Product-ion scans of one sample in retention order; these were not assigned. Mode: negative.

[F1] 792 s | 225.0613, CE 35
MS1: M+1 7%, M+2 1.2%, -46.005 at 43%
179.040[100]

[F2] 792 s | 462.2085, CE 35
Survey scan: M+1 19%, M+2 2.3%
418.159[100] 301.193[8] 268.196[5] 361.261[4]

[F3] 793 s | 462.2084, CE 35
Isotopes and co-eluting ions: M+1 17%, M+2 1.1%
418.172[100] 301.177[9] 361.173[5] 268.234[4]

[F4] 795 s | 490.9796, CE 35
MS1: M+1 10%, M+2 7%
410.982[100]

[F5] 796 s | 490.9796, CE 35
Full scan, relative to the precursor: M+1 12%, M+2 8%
410.983[100]

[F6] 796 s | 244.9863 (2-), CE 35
240.975[100] 169.018[94] 320.845[35]

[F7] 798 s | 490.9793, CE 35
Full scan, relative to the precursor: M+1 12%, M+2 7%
411.006[100]

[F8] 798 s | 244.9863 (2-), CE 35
241.034[100] 169.031[91] 320.973[34]

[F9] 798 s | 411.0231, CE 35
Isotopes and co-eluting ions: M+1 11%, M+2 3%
241.003[100] 169.031[12] 331.175[5]

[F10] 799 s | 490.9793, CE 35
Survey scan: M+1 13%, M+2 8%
411.018[100]

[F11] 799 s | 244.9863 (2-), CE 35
240.990[100] 169.045[89] 320.908[36]

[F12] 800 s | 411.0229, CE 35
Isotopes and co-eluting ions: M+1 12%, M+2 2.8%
240.988[100] 169.019[11] 331.111[5]

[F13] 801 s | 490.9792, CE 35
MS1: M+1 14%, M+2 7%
411.002[100]

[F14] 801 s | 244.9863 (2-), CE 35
240.987[100] 169.025[94] 320.923[39]

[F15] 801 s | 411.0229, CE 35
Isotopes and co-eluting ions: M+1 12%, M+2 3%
241.029[100] 169.053[11] 331.163[6]

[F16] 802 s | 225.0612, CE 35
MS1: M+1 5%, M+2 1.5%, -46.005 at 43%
179.105[100]

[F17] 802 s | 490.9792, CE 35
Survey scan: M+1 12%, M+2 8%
411.016[100]

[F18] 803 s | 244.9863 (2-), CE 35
241.003[100] 169.044[92] 320.857[38]

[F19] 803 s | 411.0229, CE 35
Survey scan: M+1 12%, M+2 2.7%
240.966[100] 169.038[12] 331.061[6]

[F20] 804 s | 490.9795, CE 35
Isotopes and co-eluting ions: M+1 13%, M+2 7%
410.977[100]

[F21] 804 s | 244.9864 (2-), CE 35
241.012[100] 169.058[96] 320.902[36]

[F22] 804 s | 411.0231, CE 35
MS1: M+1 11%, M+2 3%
241.008[100] 169.095[12] 331.129[6]

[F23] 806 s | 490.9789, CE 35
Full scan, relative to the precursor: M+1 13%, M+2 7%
410.962[100]

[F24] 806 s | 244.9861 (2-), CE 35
241.014[100] 169.023[79] 320.907[35]

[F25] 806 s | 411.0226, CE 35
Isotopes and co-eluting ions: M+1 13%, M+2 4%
241.030[100] 169.032[11] 331.117[5]

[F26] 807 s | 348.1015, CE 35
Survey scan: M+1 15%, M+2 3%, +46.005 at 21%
207.034[100] 304.073[86]

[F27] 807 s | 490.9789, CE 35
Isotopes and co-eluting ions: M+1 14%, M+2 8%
410.993[100]

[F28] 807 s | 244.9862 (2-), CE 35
241.029[100] 169.051[91] 320.826[36]

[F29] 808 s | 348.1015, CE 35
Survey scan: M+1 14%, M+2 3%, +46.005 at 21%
207.052[100] 304.040[78]

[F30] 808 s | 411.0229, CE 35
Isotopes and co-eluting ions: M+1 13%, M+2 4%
240.992[100] 169.032[11] 331.041[5]

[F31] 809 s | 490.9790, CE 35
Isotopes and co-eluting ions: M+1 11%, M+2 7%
410.963[100]

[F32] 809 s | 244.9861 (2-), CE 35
241.037[100] 169.032[96] 320.826[37]

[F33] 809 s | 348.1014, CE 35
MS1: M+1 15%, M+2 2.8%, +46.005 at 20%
207.059[100] 304.045[79]

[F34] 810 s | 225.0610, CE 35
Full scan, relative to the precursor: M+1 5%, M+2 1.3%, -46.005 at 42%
179.005[100]

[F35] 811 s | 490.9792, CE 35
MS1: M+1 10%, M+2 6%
410.960[100]

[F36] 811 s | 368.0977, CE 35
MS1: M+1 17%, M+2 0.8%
206.056[100] 162.101[17] 160.076[8]

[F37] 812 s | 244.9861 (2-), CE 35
241.055[100] 168.996[79] 320.841[33]

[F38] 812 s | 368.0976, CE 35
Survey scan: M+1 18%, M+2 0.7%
206.052[100] 162.099[16] 160.149[9]

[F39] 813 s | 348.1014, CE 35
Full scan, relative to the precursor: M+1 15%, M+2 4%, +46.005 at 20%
207.047[100] 304.087[84]

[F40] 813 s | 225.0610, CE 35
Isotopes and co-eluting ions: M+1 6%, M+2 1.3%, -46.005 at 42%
179.001[100]

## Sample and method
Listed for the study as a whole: Jatropha curcas, blank sample
Acquired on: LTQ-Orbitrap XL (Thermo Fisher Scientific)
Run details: organism: Jatropha curcas; tissue: fruit; dev stage: stage 1 (female flower-buds); isolate: KDRI2022_SE15_JC0001
Data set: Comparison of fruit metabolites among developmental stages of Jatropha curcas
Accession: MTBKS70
